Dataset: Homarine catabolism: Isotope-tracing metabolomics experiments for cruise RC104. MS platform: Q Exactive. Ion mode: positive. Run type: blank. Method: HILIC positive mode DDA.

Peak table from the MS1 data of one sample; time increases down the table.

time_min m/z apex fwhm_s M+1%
1.63 318.1543 1.2e4 47 -
1.63 241.1068 1.2e4 32 -
1.63 224.1854 9.9e3 15 -
1.63 346.1856 9.1e3 30 -
1.63 508.2746 5.4e3 11 -
1.63 538.2853 5.3e3 17 -
1.63 87.0558 5.3e3 9 -
1.66 254.1595 2.2e4 19 -
1.66 173.0807 2.2e4 24 -
1.66 294.1907 2.0e4 24 -
1.66 452.2122 1.8e4 27 -
1.66 364.1961 1.4e4 33 -
1.66 207.1590 1.4e4 19 -
1.66 478.2279 1.1e4 23 -
1.66 149.0596 1.1e4 25 -
1.66 364.2325 9.6e3 24 -
1.66 262.1282 9.4e3 30 -
1.66 317.1591 9.3e3 19 -
1.66 368.2274 9.2e3 15 -
1.66 169.1222 9.0e3 39 -
1.66 119.0857 8.4e3 58 -
1.66 227.1275 7.8e3 19 -
1.66 265.1908 7.8e3 28 -
1.66 321.1540 7.5e3 24 -
1.66 239.1275 7.0e3 15 -
1.68 290.1594 2.7e4 27 -
1.68 304.1751 2.5e4 29 -
1.68 340.1962 2.5e4 27 -
1.68 324.2013 1.6e4 27 -
1.68 262.1646 1.4e4 33 -
1.68 468.2101 1.3e4 21 -
1.68 336.2012 1.3e4 30 -
1.68 303.1435 1.1e4 33 -
1.68 243.1225 9.1e3 23 -
1.68 290.1958 8.9e3 27 -
1.68 506.2595 7.6e3 11 -
1.68 214.1799 7.4e3 49 -
1.68 494.2592 7.1e3 25 -
1.68 130.1226 7.0e3 9 -
1.68 327.1047 6.4e3 12 -
1.68 357.1517 5.9e3 11 -
1.71 380.2274 2.5e4 25 -
1.71 314.2168 1.9e4 23 -
1.71 208.1541 1.5e4 19 -
1.71 305.1591 1.5e4 24 -
1.71 484.2385 1.3e4 40 -
1.71 169.0858 1.3e4 30 -
1.71 460.2757 1.3e4 23 -
1.71 424.1836 1.3e4 27 -
1.71 450.2329 1.2e4 31 -
1.71 222.1334 1.2e4 21 -
1.71 416.2484 1.2e4 24 -
1.71 306.1906 1.1e4 40 -
1.71 358.2430 1.1e4 24 -
1.71 237.1330 1.0e4 18 -
1.71 335.1696 8.3e3 12 -
1.71 496.2385 7.8e3 15 -
1.71 359.1695 7.2e3 9 -
1.71 332.1699 6.6e3 33 -
1.71 199.0964 6.2e3 9 -
1.73 292.1750 2.7e4 24 -
1.73 422.2379 2.4e4 23 -
1.73 200.1644 2.3e4 29 -
1.73 366.2117 1.5e4 34 -
1.73 308.1700 1.4e4 29 -
1.73 226.1645 1.3e4 28 -
1.73 123.0805 1.3e4 31 -
1.73 524.2335 1.3e4 21 -
1.73 412.2172 1.1e4 29 -
1.73 318.1907 1.1e4 37 -
1.73 191.1276 1.1e4 25 -
1.73 432.2799 8.9e3 24 -
1.73 87.0445 8.4e3 30 -
1.73 466.2281 8.2e3 21 -
1.73 318.1311 8.1e3 13 -
1.73 420.2223 7.9e3 21 -
1.73 269.0991 7.1e3 13 -
1.73 174.1124 6.1e3 9 -
1.75 372.2224 2.6e4 18 -
1.75 183.1014 1.6e4 36 -
1.75 298.1856 1.4e4 21 -
1.75 149.1171 1.3e4 30 -
1.75 115.0755 1.3e4 37 -
1.75 268.1751 1.1e4 33 -
1.75 73.0654 1.0e4 30 -
1.75 334.1492 9.0e3 12 -
1.75 181.1221 7.6e3 21 -
1.75 331.1382 7.4e3 12 -
1.75 386.2015 7.1e3 13 -
1.75 166.1436 5.9e3 9 -
1.78 261.1330 2.0e4 19 -
1.78 482.2592 1.3e4 27 -
1.78 253.1643 1.3e4 22 -
1.78 398.2016 1.3e4 36 -
1.78 390.1753 1.2e4 22 -
1.78 378.2118 1.1e4 42 -
1.78 113.0599 1.1e4 57 -
1.78 426.2328 7.6e3 6 -
1.78 187.0964 7.6e3 13 -
1.78 311.1696 6.9e3 9 -
1.78 452.2484 6.3e3 27 -
1.78 284.2063 6.3e3 9 -
1.80 221.1696 1.4e4 44 -
1.80 194.1538 9.8e3 43 -
1.80 196.1179 8.2e3 10 -
1.80 117.0911 8.1e3 32 -
1.80 273.1328 7.2e3 12 -
1.80 371.1308 6.6e3 12 -
1.80 346.2220 6.1e3 9 -
1.80 143.0483 6.0e3 7 -
1.80 476.2123 5.5e3 10 -
1.83 388.2536 2.3e4 25 -
1.83 246.2425 2.3e4 31 -
1.83 428.2122 1.9e4 24 -
1.83 109.1014 1.9e4 52 -
1.83 165.1120 1.5e4 13 -
1.83 436.2173 1.1e4 37 -
1.83 223.1538 1.0e4 16 -
1.83 177.1273 8.8e3 37 -
1.83 418.2068 7.2e3 12 -
1.83 258.2788 5.9e3 12 -
1.83 211.1328 5.6e3 13 -
1.85 158.1174 1.9e4 37 -
1.85 440.2122 1.5e4 28 -
1.85 454.2277 1.3e4 16 -
1.85 313.1278 9.6e3 21 -
1.85 111.0807 9.5e3 54 -
1.85 123.1169 9.5e3 36 -
1.85 227.1387 8.0e3 24 -
1.85 424.2170 8.0e3 19 -
1.85 139.0753 5.8e3 19 -
1.88 226.1799 2.6e4 25 -
1.88 190.0319 2.0e4 25 -
1.88 171.1378 1.9e4 28 -
1.88 468.2435 1.7e4 21 -
1.88 259.1173 1.6e4 39 -
1.88 207.0585 1.3e4 34 -
1.88 243.0461 1.1e4 10 -
1.88 327.2009 1.1e4 21 -
1.88 408.1858 1.0e4 32 -
1.88 342.2118 8.7e3 19 -
1.88 337.1488 8.7e3 21 -
1.88 512.2348 8.7e3 31 -
1.88 121.1013 7.8e3 36 -
1.88 280.1750 7.5e3 27 -
1.90 348.1646 2.2e4 21 -
1.90 376.1960 1.6e4 25 -
1.90 280.1387 1.3e4 40 -
1.90 101.0600 9.6e3 39 -
1.90 205.1068 9.5e3 24 -
1.90 354.2118 7.8e3 31 -
1.90 216.1956 7.0e3 25 -
1.90 151.1117 6.4e3 9 -
1.90 126.0774 6.1e3 21 -
1.93 244.1904 2.5e4 25 -
1.93 430.2277 1.3e4 21 -
1.93 312.2012 1.3e4 22 -
1.93 470.2228 1.2e4 43 -
1.93 336.1648 1.1e4 54 -
1.93 289.2481 7.4e3 15 -
1.95 209.1381 2.6e4 24 -
1.95 329.2429 2.2e4 16 -
1.95 382.2066 1.6e4 35 -
1.95 442.2278 1.4e4 24 -
1.95 273.0939 1.1e4 19 -
1.95 271.1173 1.1e4 15 -
1.95 356.1546 1.0e4 18 -
1.95 317.1227 1.0e4 16 -
1.95 274.1645 8.1e3 19 -
1.95 252.1438 7.7e3 22 -
1.95 132.0556 7.4e3 15 -
1.95 155.0701 6.7e3 29 -
1.95 216.0952 6.2e3 21 -
1.98 233.1017 2.3e4 21 -
1.98 143.1065 1.9e4 23 -
1.98 372.1858 1.4e4 26 -
1.98 260.1965 9.2e3 15 -
1.98 238.1282 9.0e3 15 -
1.98 442.1912 8.0e3 13 -
1.98 139.1116 7.5e3 13 -
1.98 165.0909 6.1e3 30 -
2.00 185.1170 2.6e4 16 -
2.00 334.1855 1.7e4 37 -
2.00 153.0908 1.1e4 64 -
2.00 109.0650 1.1e4 54 -
2.00 161.0629 9.0e3 20 -
2.00 291.1434 7.2e3 33 -
2.00 168.1017 5.6e3 15 -
2.03 380.1910 1.5e4 41 -
2.03 140.1068 1.4e4 46 -
2.03 284.2061 1.2e4 16 -
2.03 252.9902 1.1e4 24 -
2.03 278.1230 9.0e3 6 -
2.03 274.1280 7.2e3 13 -
2.03 331.1382 6.3e3 9 -
2.03 458.2225 6.1e3 12 -
2.03 708.5101 5.9e3 10 -
2.06 219.0567 2.3e4 13 -
2.06 248.1853 1.9e4 22 -
2.06 230.1748 1.6e4 50 -
2.06 186.1486 1.5e4 32 -
2.06 344.1909 1.1e4 19 -
2.06 120.9723 7.7e3 6 -
2.08 226.1282 2.6e4 17 -
2.08 212.1643 1.6e4 21 -
2.08 107.0858 1.2e4 54 -
2.08 125.0961 1.1e4 32 -
2.08 85.0653 1.1e4 16 -
2.08 399.1256 8.7e3 13 -
2.08 171.1014 8.1e3 9 -
2.08 200.1279 8.0e3 29 -
2.10 236.1125 1.6e4 29 -
2.10 93.0703 1.0e4 34 -
2.10 191.0305 6.6e3 7 -
2.10 208.1177 6.6e3 16 -
2.12 145.1334 2.4e4 17 -
2.12 470.3696 2.3e4 22 29
2.12 116.0957 8.9e3 17 -
2.12 362.1803 8.4e3 34 -
2.12 163.0751 5.2e3 15 -
2.15 422.2015 2.6e4 23 -
2.15 142.1225 1.6e4 66 -
2.15 301.2118 1.3e4 13 -
2.15 247.1173 1.2e4 46 -
2.15 60.0451 1.1e4 26 -
2.15 96.0641 9.9e3 15 -
2.15 154.1225 9.3e3 42 -
2.15 256.0586 7.5e3 22 -
2.15 147.9591 6.6e3 13 -
2.17 182.1385 1.9e4 10 -
2.17 213.1462 1.7e4 16 -
2.17 216.9903 1.5e4 16 -
2.17 229.1908 1.4e4 29 -
2.17 220.1540 1.3e4 25 -
2.17 115.0884 1.2e4 10 -
2.17 191.1389 1.1e4 17 -
2.17 126.0913 1.1e4 45 -
2.17 246.1697 1.1e4 45 -
2.17 121.0887 7.8e3 9 -
2.17 262.1434 7.1e3 22 -
2.17 267.1628 7.0e3 9 -
2.20 195.8295 1.3e4 11 -
2.20 194.4195 1.2e4 16 -
2.20 386.2013 1.2e4 20 -
2.20 265.1278 1.1e4 17 -
2.20 147.1126 1.1e4 11 -
2.20 310.1856 1.0e4 54 -
2.20 187.1261 9.0e3 28 -
2.20 324.2164 7.9e3 22 -
2.20 110.0966 7.5e3 17 -
2.20 195.1732 7.4e3 14 -
2.20 475.2965 7.2e3 22 -
2.20 216.0961 7.0e3 10 -
2.20 213.0754 6.1e3 18 -
2.22 329.1201 2.2e4 14 -
2.22 101.0793 1.9e4 30 -
2.22 124.0437 9.5e3 13 -
2.22 157.0834 8.9e3 6 -
2.22 111.0394 8.4e3 7 -
2.22 153.1021 7.6e3 25 -
2.22 259.1689 7.0e3 23 -
2.22 202.2163 6.9e3 13 -
2.22 132.0556 6.3e3 11 -
2.25 116.1071 2.2e4 33 -
2.25 95.0495 1.7e4 39 -
2.25 129.1022 1.5e4 34 -
2.25 260.1126 1.0e4 14 -
2.25 357.2854 9.7e3 14 -
2.25 307.1171 9.6e3 10 -
2.25 240.1703 8.9e3 36 -
2.25 257.1491 8.0e3 11 -
2.25 141.1384 7.1e3 16 -
2.25 392.2869 6.9e3 25 -
2.25 143.0483 6.6e3 19 -
2.25 217.1584 6.6e3 11 -
2.27 96.0811 2.6e4 32 -
2.27 243.1700 1.6e4 33 -
2.27 410.2015 9.8e3 54 -
2.27 108.0577 8.0e3 14 -
2.27 334.1491 7.0e3 29 -
2.27 278.2022 6.7e3 42 -
2.27 258.0168 6.0e3 7 -
2.29 107.0705 2.3e4 60 -
2.29 288.1437 1.7e4 15 -
2.29 115.0885 1.4e4 11 -
2.29 357.2378 1.1e4 13 -
2.29 400.1807 8.7e3 11 -
2.29 316.1877 8.5e3 29 -
2.29 160.1330 7.1e3 17 -
2.29 137.0959 6.3e3 10 -
2.32 198.1486 2.1e4 8 -
2.32 159.1490 2.0e4 21 -
2.32 155.1177 1.9e4 28 -
2.32 272.2329 1.4e4 14 -
2.32 209.1647 1.2e4 21 -
2.32 294.2059 7.4e3 10 -
2.32 261.2169 7.2e3 6 -
2.34 285.2280 2.2e4 11 -
2.34 97.0652 1.9e4 54 -
2.34 211.0963 1.9e4 7 -
2.34 396.1859 1.6e4 12 -
2.34 269.0990 1.6e4 8 -
2.34 231.0860 1.4e4 22 -
2.34 315.1045 1.1e4 11 -
2.34 96.0641 8.4e3 88 -
2.36 124.0757 2.5e4 22 -
2.36 138.0912 2.4e4 30 -
2.36 222.1333 2.1e4 6 -
2.36 272.1964 1.7e4 5 -
2.36 187.1439 1.5e4 33 -
2.36 209.1282 1.2e4 15 -
2.36 266.1231 1.1e4 11 -
2.36 109.0763 9.8e3 36 -
2.36 238.1282 9.2e3 22 -
2.36 316.2841 8.2e3 8 -
2.36 258.1696 7.4e3 12 -
2.39 244.1541 2.6e4 5 -
2.39 256.1389 2.4e4 5 -
2.39 287.2324 2.4e4 6 -
2.39 344.2540 2.2e4 9 -
2.39 368.1911 2.1e4 5 -
2.39 278.1231 1.9e4 7 -
2.39 426.1965 1.9e4 6 -
2.39 286.1492 1.8e4 10 -
2.39 243.0861 1.8e4 12 -
2.39 232.1541 1.7e4 10 -
2.39 306.1543 1.6e4 8 -
2.39 305.1227 1.6e4 5 -
2.39 169.0858 1.4e4 12 -
2.39 185.0443 1.4e4 5 -
2.39 132.0655 1.3e4 17 -
2.39 180.1017 1.2e4 46 -
2.39 152.1068 1.2e4 45 -
2.39 345.1152 1.2e4 12 -
2.39 123.0805 1.2e4 12 -
2.39 112.0759 1.1e4 37 -
2.39 150.0760 9.7e3 10 -
2.39 203.0912 9.5e3 14 -
2.39 125.0597 9.5e3 54 -
2.39 322.1493 8.7e3 8 -
2.39 218.1385 8.5e3 48 -
2.39 268.1539 6.6e3 25 -
2.41 155.0466 2.5e4 5 -
2.41 250.1282 2.5e4 7 -
2.41 229.0704 2.4e4 10 -
2.41 246.1334 2.4e4 7 -
2.41 184.1331 2.4e4 7 -
2.41 166.0861 2.3e4 8 -
2.41 278.1596 2.1e4 9 -
2.41 199.0965 2.1e4 11 -
2.41 294.1542 2.1e4 12 -
2.41 172.0966 2.1e4 18 -
2.41 268.1387 2.1e4 11 -
2.41 152.0705 2.0e4 8 -
2.41 128.1070 2.0e4 35 -
2.41 95.0859 1.9e4 60 -
2.41 156.1018 1.9e4 12 -
2.41 326.1442 1.8e4 5 -
2.41 186.1124 1.6e4 7 -
2.41 144.1018 1.5e4 23 -
2.41 274.1282 1.4e4 5 -
2.41 88.0398 1.3e4 7 -
2.41 384.1858 1.3e4 21 -
2.41 290.2070 1.3e4 5 -
2.41 149.0960 1.2e4 39 -
2.41 158.0810 1.2e4 49 -
2.41 83.0483 1.1e4 12 -
2.41 229.1544 1.1e4 9 -
2.41 82.0657 1.1e4 22 -
2.41 210.1123 1.0e4 18 -
2.41 128.0706 8.5e3 31 -
2.42 219.1225 2.6e4 8 -
2.42 125.0710 2.3e4 21 -
2.42 328.1598 2.1e4 8 -
2.42 254.1594 2.0e4 8 -
2.42 154.0861 1.8e4 13 -
2.42 140.0106 1.6e4 10 -
2.42 142.0862 1.5e4 36 -
2.42 307.1381 1.1e4 17 -
2.42 301.1043 1.1e4 7 -
2.42 160.0967 1.0e4 36 -
2.42 269.0628 9.9e3 6 -
2.42 198.1123 9.5e3 49 -
2.42 86.0969 9.1e3 25 -
2.42 143.0814 5.3e3 24 -
2.45 159.1127 1.0e4 37 -
2.45 142.0974 9.7e3 13 -
2.45 358.2331 7.3e3 12 -
2.47 137.9837 1.1e4 30 -
2.47 148.0967 9.9e3 22 -
2.47 254.1231 9.3e3 13 -
2.47 275.0906 8.3e3 27 -
2.47 253.1279 8.2e3 10 -
2.47 207.0589 8.0e3 31 -
2.47 213.0937 7.0e3 7 -
2.50 170.1174 2.5e4 14 -
2.50 270.1543 1.1e4 10 -
2.50 162.9843 5.9e3 49 -
2.52 122.0064 2.3e4 74 -
2.52 215.0874 9.8e3 19 -
